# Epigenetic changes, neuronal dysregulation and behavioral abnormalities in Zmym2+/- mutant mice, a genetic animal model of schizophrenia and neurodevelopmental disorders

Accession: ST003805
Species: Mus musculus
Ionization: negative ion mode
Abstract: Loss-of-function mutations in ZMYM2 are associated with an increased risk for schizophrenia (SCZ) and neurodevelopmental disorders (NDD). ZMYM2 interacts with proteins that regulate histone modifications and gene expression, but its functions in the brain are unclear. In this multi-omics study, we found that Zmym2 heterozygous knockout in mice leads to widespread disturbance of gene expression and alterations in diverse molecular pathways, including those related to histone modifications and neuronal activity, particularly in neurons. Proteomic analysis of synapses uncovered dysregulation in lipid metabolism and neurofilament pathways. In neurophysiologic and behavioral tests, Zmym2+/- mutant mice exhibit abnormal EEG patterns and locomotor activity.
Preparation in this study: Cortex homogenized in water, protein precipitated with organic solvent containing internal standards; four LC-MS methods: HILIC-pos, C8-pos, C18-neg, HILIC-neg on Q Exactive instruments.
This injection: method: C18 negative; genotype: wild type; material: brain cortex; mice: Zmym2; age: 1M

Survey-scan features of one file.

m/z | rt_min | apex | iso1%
78.959 | 1.66 | 1.1e6 | -
103.920 | 1.66 | 5.3e5 | -
140.986 | 1.70 | 7.0e5 | -
122.976 | 1.71 | 6.1e5 | -
98.956 | 1.74 | 8.1e5 | -
146.962 | 1.75 | 3.4e5 | -
122.976 | 1.75 | 6.7e5 | -
87.925 | 1.75 | 5.8e5 | -
103.920 | 1.75 | 5.5e5 | -
140.986 | 1.76 | 7.6e5 | -
146.962 | 1.76 | 3.5e5 | -
96.968 | 1.79 | 7.3e5 | -
140.986 | 1.82 | 7.4e5 | -
98.956 | 1.82 | 7.9e5 | -
87.925 | 1.88 | 5.4e5 | -
122.976 | 1.91 | 6.4e5 | -
140.986 | 1.91 | 7.4e5 | -
98.956 | 1.93 | 8.5e5 | -
103.920 | 1.93 | 6.6e5 | -
146.962 | 1.93 | 3.7e5 | -
88.988 | 1.97 | 9.6e5 | -
98.956 | 1.98 | 8.2e5 | -
103.920 | 1.98 | 6.0e5 | -
146.962 | 1.98 | 3.6e5 | -
122.976 | 2.00 | 6.5e5 | -
103.920 | 2.04 | 5.7e5 | -
122.976 | 2.04 | 5.9e5 | -
122.976 | 2.10 | 5.9e5 | -
98.956 | 2.12 | 8.8e5 | -
122.976 | 2.12 | 7.2e5 | -
103.920 | 2.12 | 6.0e5 | -
103.920 | 2.13 | 6.2e5 | -
208.936 | 2.14 | 4.4e5 | -
118.942 | 2.14 | 3.7e5 | -
112.986 | 2.14 | 1.0e6 | -
122.976 | 2.14 | 7.1e5 | -
146.962 | 2.14 | 4.0e5 | -
88.988 | 2.16 | 9.7e5 | -
98.956 | 2.16 | 8.4e5 | -
146.962 | 2.19 | 3.5e5 | -
140.986 | 2.20 | 7.7e5 | -
88.988 | 2.20 | 9.1e5 | -
98.956 | 2.20 | 8.0e5 | -
112.986 | 2.21 | 9.5e5 | -
146.962 | 2.21 | 3.6e5 | -
122.976 | 2.25 | 6.5e5 | -
146.962 | 2.25 | 3.6e5 | -
112.986 | 2.27 | 9.0e5 | -
98.956 | 2.27 | 8.9e5 | -
146.962 | 2.29 | 3.7e5 | -
98.956 | 2.32 | 8.2e5 | -
103.920 | 2.34 | 6.2e5 | -
146.962 | 2.34 | 3.9e5 | -
112.986 | 2.34 | 1.0e6 | 3
88.988 | 2.34 | 1.0e6 | -
98.956 | 2.34 | 9.2e5 | -
122.976 | 2.34 | 6.7e5 | -
248.973 | 2.34 | 4.3e5 | -
122.976 | 2.39 | 6.1e5 | -
78.959 | 2.39 | 6.0e5 | -
146.962 | 2.40 | 3.5e5 | -
103.920 | 2.42 | 6.4e5 | -
98.956 | 2.47 | 7.9e5 | -
98.956 | 2.50 | 8.3e5 | -
122.976 | 2.50 | 6.6e5 | -
146.962 | 2.51 | 3.8e5 | -
122.976 | 2.53 | 6.2e5 | -
146.962 | 2.55 | 3.5e5 | -
98.956 | 2.57 | 8.1e5 | -
103.920 | 2.58 | 5.9e5 | -
146.962 | 2.59 | 3.8e5 | -
122.976 | 2.61 | 6.7e5 | -
98.956 | 2.64 | 8.2e5 | -
78.959 | 2.64 | 5.4e5 | -
122.976 | 2.68 | 6.2e5 | -
87.925 | 2.70 | 6.5e5 | -
98.956 | 2.72 | 8.9e5 | -
103.920 | 2.72 | 6.2e5 | -
78.959 | 2.73 | 5.2e5 | -
140.986 | 2.74 | 7.7e5 | -
122.976 | 2.74 | 6.6e5 | -
146.962 | 2.77 | 3.4e5 | -
98.956 | 2.81 | 8.8e5 | -
78.959 | 2.85 | 5.2e5 | -
122.976 | 2.86 | 6.5e5 | -
112.986 | 2.86 | 1.0e6 | 2
87.925 | 2.86 | 6.9e5 | -
242.981 | 2.86 | 3.6e5 | -
98.956 | 2.89 | 8.9e5 | -
140.986 | 2.89 | 7.2e5 | -
103.920 | 2.89 | 6.9e5 | -
146.962 | 2.90 | 3.8e5 | -
138.970 | 2.90 | 3.7e5 | -
98.956 | 2.95 | 8.3e5 | -
122.976 | 2.95 | 6.7e5 | -
146.962 | 2.96 | 3.4e5 | -
78.959 | 2.96 | 4.4e5 | -
103.920 | 2.97 | 6.2e5 | -
122.976 | 2.99 | 6.4e5 | -
98.956 | 2.99 | 7.9e5 | -
112.986 | 3.02 | 9.7e5 | -
98.956 | 3.02 | 8.3e5 | -
122.976 | 3.02 | 6.9e5 | -
88.988 | 3.02 | 9.8e5 | -
78.959 | 3.02 | 4.4e5 | -
146.962 | 3.05 | 3.5e5 | -
122.976 | 3.09 | 6.4e5 | -
146.962 | 3.10 | 3.6e5 | -
98.956 | 3.10 | 8.5e5 | -
140.986 | 3.10 | 7.5e5 | -
78.959 | 3.10 | 4.7e5 | -
98.956 | 3.15 | 8.1e5 | -
78.959 | 3.15 | 4.4e5 | -
122.976 | 3.16 | 5.9e5 | -
98.956 | 3.19 | 8.6e5 | -
103.920 | 3.19 | 6.5e5 | -
146.962 | 3.19 | 3.8e5 | -
98.956 | 3.20 | 8.2e5 | -
78.959 | 3.20 | 4.8e5 | -
138.970 | 3.20 | 3.7e5 | -
112.986 | 3.20 | 1.0e6 | -
146.962 | 3.22 | 3.5e5 | -
98.956 | 3.25 | 8.5e5 | -
146.962 | 3.31 | 3.4e5 | -
112.986 | 3.31 | 1.0e6 | 2
98.956 | 3.31 | 8.4e5 | -
122.976 | 3.34 | 6.5e5 | -
88.988 | 3.35 | 9.6e5 | -
140.986 | 3.35 | 7.9e5 | -
146.962 | 3.36 | 3.9e5 | -
112.986 | 3.37 | 1.1e6 | -
122.976 | 3.37 | 6.9e5 | -
138.970 | 3.41 | 3.7e5 | -
146.962 | 3.42 | 3.7e5 | -
146.962 | 3.46 | 3.4e5 | -
122.976 | 3.49 | 6.5e5 | -
89.024 | 3.50 | 1.5e6 | -
98.956 | 3.50 | 9.1e5 | -
146.962 | 3.50 | 3.6e5 | -
78.959 | 3.55 | 3.6e5 | -
112.986 | 3.59 | 1.0e6 | -
98.956 | 3.59 | 9.4e5 | -
140.986 | 3.59 | 7.5e5 | -
103.920 | 3.59 | 7.2e5 | -
122.976 | 3.59 | 6.7e5 | -
78.959 | 3.59 | 4.1e5 | -
181.937 | 3.59 | 3.7e5 | -
98.956 | 3.62 | 7.9e5 | -
122.976 | 3.62 | 6.2e5 | -
112.986 | 3.64 | 9.8e5 | -
88.988 | 3.64 | 9.5e5 | -
103.920 | 3.64 | 6.6e5 | -
146.962 | 3.64 | 3.7e5 | -
98.956 | 3.66 | 8.5e5 | -
122.976 | 3.66 | 6.5e5 | -
98.956 | 3.68 | 8.6e5 | -
89.024 | 3.69 | 1.6e6 | -
98.956 | 3.69 | 8.5e5 | -
122.976 | 3.69 | 6.2e5 | 3
122.976 | 3.72 | 6.5e5 | -
122.976 | 3.74 | 6.3e5 | -
98.956 | 3.74 | 8.9e5 | -
78.959 | 3.75 | 3.9e5 | -
164.947 | 3.75 | 3.4e5 | -
146.962 | 3.78 | 3.7e5 | -
98.956 | 3.80 | 8.6e5 | -
140.986 | 3.80 | 7.2e5 | -
122.976 | 3.80 | 6.2e5 | -
122.976 | 3.82 | 6.3e5 | -
146.962 | 3.83 | 3.4e5 | -
112.986 | 3.87 | 9.5e5 | -
88.988 | 3.90 | 9.4e5 | -
138.970 | 3.90 | 3.8e5 | -
112.985 | 3.90 | 1.1e6 | 2
98.956 | 3.90 | 9.1e5 | -
98.956 | 3.96 | 8.6e5 | -
103.920 | 3.96 | 6.5e5 | -
146.962 | 3.96 | 3.6e5 | -
98.956 | 4.04 | 8.3e5 | -
87.925 | 4.05 | 6.9e5 | -
122.976 | 4.07 | 6.5e5 | -
146.962 | 4.09 | 3.5e5 | -
140.986 | 4.11 | 6.7e5 | -
103.920 | 4.11 | 6.5e5 | -
122.976 | 4.12 | 6.9e5 | -
122.976 | 4.17 | 6.8e5 | -
146.962 | 4.17 | 3.5e5 | -
122.976 | 4.20 | 6.0e5 | -
146.962 | 4.22 | 3.9e5 | -
112.986 | 4.23 | 1.1e6 | -
88.988 | 4.23 | 9.4e5 | -
140.986 | 4.23 | 7.5e5 | -
103.920 | 4.23 | 6.9e5 | -
87.925 | 4.23 | 6.8e5 | -
122.976 | 4.25 | 7.0e5 | -
98.956 | 4.27 | 9.1e5 | -
146.962 | 4.27 | 3.8e5 | -
98.956 | 4.29 | 9.4e5 | -
180.912 | 4.30 | 4.8e5 | -
146.962 | 4.30 | 3.5e5 | -
122.976 | 4.34 | 7.0e5 | -
103.920 | 4.37 | 7.0e5 | -
122.976 | 4.37 | 6.8e5 | -
87.925 | 4.37 | 6.5e5 | -
146.962 | 4.37 | 4.1e5 | -
122.976 | 4.44 | 6.5e5 | -
98.956 | 4.45 | 8.8e5 | -
146.962 | 4.46 | 3.6e5 | -
98.956 | 4.47 | 7.9e5 | -
112.986 | 4.47 | 1.0e6 | -
87.008 | 4.49 | 3.4e5 | -
98.956 | 4.49 | 8.2e5 | -
146.962 | 4.50 | 3.8e5 | -
122.976 | 4.53 | 6.6e5 | -
112.986 | 4.56 | 9.7e5 | -
98.956 | 4.56 | 8.3e5 | -
122.976 | 4.56 | 6.5e5 | -
146.962 | 4.56 | 3.5e5 | -
122.976 | 4.58 | 6.4e5 | -
146.962 | 4.63 | 3.4e5 | -
112.986 | 4.64 | 1.1e6 | -
88.988 | 4.64 | 9.3e5 | -
98.956 | 4.64 | 8.8e5 | -
122.976 | 4.64 | 7.0e5 | -
87.925 | 4.64 | 5.6e5 | -
146.962 | 4.65 | 3.7e5 | -
98.956 | 4.70 | 8.2e5 | -
122.976 | 4.72 | 6.8e5 | -
146.962 | 4.73 | 3.6e5 | -
98.956 | 4.74 | 8.7e5 | -
187.097 | 4.76 | 5.6e5 | 10
140.986 | 4.77 | 7.0e5 | -
146.962 | 4.79 | 3.6e5 | -
87.925 | 4.80 | 6.6e5 | -
98.956 | 4.80 | 8.4e5 | -
122.976 | 4.80 | 7.2e5 | -
146.962 | 4.84 | 3.5e5 | -
112.986 | 4.84 | 1.1e6 | -
98.956 | 4.84 | 8.5e5 | -
140.986 | 4.84 | 8.1e5 | -
103.920 | 4.84 | 6.3e5 | -
138.970 | 4.84 | 4.1e5 | -
146.962 | 4.85 | 3.4e5 | -
98.956 | 4.87 | 6.9e5 | -
112.986 | 4.89 | 1.0e6 | -
103.920 | 4.89 | 5.5e5 | -
98.956 | 4.92 | 8.1e5 | -
103.920 | 4.93 | 5.7e5 | -
98.956 | 4.97 | 7.0e5 | -
122.976 | 4.99 | 7.2e5 | -
98.956 | 5.00 | 8.2e5 | -
112.986 | 5.02 | 1.1e6 | -
122.976 | 5.03 | 7.3e5 | -
103.920 | 5.03 | 6.4e5 | -
138.970 | 5.03 | 3.7e5 | -
146.962 | 5.03 | 3.6e5 | -
112.986 | 5.08 | 9.8e5 | -
98.956 | 5.11 | 7.8e5 | -
112.985 | 5.12 | 1.1e6 | -
87.925 | 5.12 | 6.5e5 | -
146.962 | 5.12 | 3.7e5 | -
140.986 | 5.15 | 7.3e5 | -
112.986 | 5.20 | 1.1e6 | -
122.976 | 5.20 | 7.9e5 | -
98.956 | 5.20 | 7.9e5 | -
103.920 | 5.20 | 6.0e5 | -
146.962 | 5.20 | 3.5e5 | -
138.970 | 5.21 | 3.6e5 | -
112.985 | 5.25 | 1.1e6 | -
140.986 | 5.25 | 7.8e5 | -
103.920 | 5.27 | 5.6e5 | -
146.962 | 5.29 | 3.5e5 | -
138.970 | 5.29 | 3.6e5 | -
112.986 | 5.31 | 1.1e6 | -
98.956 | 5.32 | 7.4e5 | -
112.986 | 5.35 | 1.1e6 | -
122.976 | 5.35 | 7.9e5 | -
174.956 | 5.36 | 2.0e6 | -
98.956 | 5.36 | 7.8e5 | -
117.929 | 5.36 | 4.5e5 | -
146.962 | 5.37 | 4.0e5 | -
236.971 | 5.37 | 3.7e5 | -
98.956 | 5.38 | 7.4e5 | -
112.986 | 5.40 | 1.2e6 | -
98.956 | 5.40 | 8.4e5 | -
122.976 | 5.40 | 7.9e5 | -
138.970 | 5.40 | 3.6e5 | -
146.962 | 5.41 | 3.5e5 | -
103.920 | 5.41 | 5.7e5 | -
122.976 | 5.41 | 7.6e5 | -
122.976 | 5.44 | 7.7e5 | -
361.150 | 5.45 | 4.1e5 | 16
103.920 | 5.52 | 5.2e5 | -
112.986 | 5.53 | 1.1e6 | -
98.956 | 5.53 | 7.4e5 | -
146.962 | 5.53 | 3.5e5 | -
88.988 | 5.53 | 8.1e5 | -
122.976 | 5.53 | 7.7e5 | -
103.920 | 5.53 | 5.5e5 | -
138.970 | 5.53 | 3.7e5 | -
122.976 | 5.57 | 7.7e5 | -
98.956 | 5.57 | 7.1e5 | -
103.920 | 5.61 | 5.4e5 | -
146.962 | 5.63 | 3.5e5 | -
88.988 | 5.67 | 7.8e5 | -
98.956 | 5.70 | 7.8e5 | -
88.988 | 5.70 | 7.7e5 | -
87.925 | 5.70 | 6.4e5 | -
103.920 | 5.70 | 5.6e5 | -
112.986 | 5.70 | 1.1e6 | -
146.962 | 5.70 | 3.6e5 | -
117.929 | 5.73 | 4.9e5 | -
146.962 | 5.73 | 3.6e5 | -
98.956 | 5.74 | 7.2e5 | -
122.976 | 5.75 | 8.2e5 | 3
98.956 | 5.75 | 7.6e5 | -
109.004 | 5.75 | 5.9e5 | 4
146.962 | 5.79 | 3.7e5 | -
122.976 | 5.80 | 8.7e5 | -
98.956 | 5.81 | 7.4e5 | -
87.925 | 5.81 | 6.1e5 | -
103.920 | 5.81 | 5.5e5 | -
88.988 | 5.82 | 7.6e5 | -
109.004 | 5.82 | 6.2e5 | -
122.976 | 5.85 | 8.3e5 | -
103.920 | 5.85 | 5.1e5 | -
109.004 | 5.86 | 5.4e5 | -
122.976 | 5.91 | 9.1e5 | -
88.988 | 5.91 | 8.0e5 | -
117.929 | 5.91 | 5.3e5 | -
146.962 | 5.91 | 3.6e5 | -
98.956 | 5.91 | 7.6e5 | -
103.920 | 5.91 | 5.6e5 | -
112.986 | 5.92 | 1.1e6 | -
122.976 | 5.92 | 9.3e5 | -
87.925 | 5.92 | 6.2e5 | -
138.970 | 5.92 | 4.1e5 | -
146.962 | 5.92 | 3.9e5 | -
88.988 | 5.93 | 7.8e5 | -
98.956 | 5.95 | 7.8e5 | -
103.920 | 5.97 | 5.2e5 | -
98.956 | 5.99 | 7.1e5 | -
146.962 | 6.00 | 3.5e5 | -
88.988 | 6.01 | 7.9e5 | -
87.925 | 6.01 | 5.8e5 | -
103.920 | 6.01 | 5.3e5 | -
98.956 | 6.02 | 6.5e5 | -
449.202 | 6.03 | 5.9e5 | 21
98.956 | 6.04 | 7.9e5 | -
109.004 | 6.04 | 6.3e5 | -
146.962 | 6.04 | 3.6e5 | -
287.044 | 6.05 | 1.5e6 | -
249.022 | 6.05 | 3.7e5 | -
333.049 | 6.06 | 3.6e5 | 17
98.956 | 6.07 | 7.1e5 | -
122.976 | 6.09 | 8.7e5 | -
89.024 | 6.09 | 1.4e6 | -
112.985 | 6.09 | 1.3e6 | -
140.986 | 6.09 | 7.5e5 | -
122.976 | 6.10 | 8.7e5 | -
88.988 | 6.10 | 8.4e5 | -
98.956 | 6.10 | 7.9e5 | -
109.004 | 6.10 | 6.7e5 | -
187.905 | 6.10 | 5.4e5 | -
98.956 | 6.12 | 7.8e5 | -
109.004 | 6.12 | 7.1e5 | 4
146.962 | 6.12 | 3.8e5 | -
150.963 | 6.12 | 3.4e5 | -
112.985 | 6.16 | 1.1e6 | -
109.004 | 6.18 | 5.5e5 | -
98.956 | 6.19 | 7.2e5 | -
112.985 | 6.19 | 1.1e6 | -
122.976 | 6.19 | 8.8e5 | -
201.113 | 6.21 | 5.9e5 | 11
112.985 | 6.23 | 1.1e6 | -
98.956 | 6.23 | 7.1e5 | -
112.986 | 6.26 | 1.0e6 | 3
103.920 | 6.28 | 5.5e5 | -
109.004 | 6.29 | 7.5e5 | -
138.970 | 6.29 | 3.8e5 | -
98.956 | 6.32 | 6.9e5 | -
112.986 | 6.33 | 1.2e6 | -
122.976 | 6.33 | 8.9e5 | -
109.004 | 6.33 | 8.2e5 | -
88.988 | 6.33 | 8.0e5 | -
140.986 | 6.33 | 7.2e5 | -
103.920 | 6.33 | 5.2e5 | -
87.925 | 6.33 | 6.3e5 | -
146.962 | 6.33 | 3.8e5 | -
87.925 | 6.36 | 6.3e5 | -
146.962 | 6.36 | 3.6e5 | -
122.976 | 6.38 | 8.9e5 | -
103.920 | 6.38 | 5.1e5 | -
112.986 | 6.41 | 1.2e6 | -
122.976 | 6.41 | 9.2e5 | -
98.956 | 6.41 | 7.7e5 | -
88.988 | 6.41 | 7.1e5 | -
122.976 | 6.45 | 8.8e5 | -
88.988 | 6.45 | 7.6e5 | -
98.956 | 6.46 | 6.9e5 | -
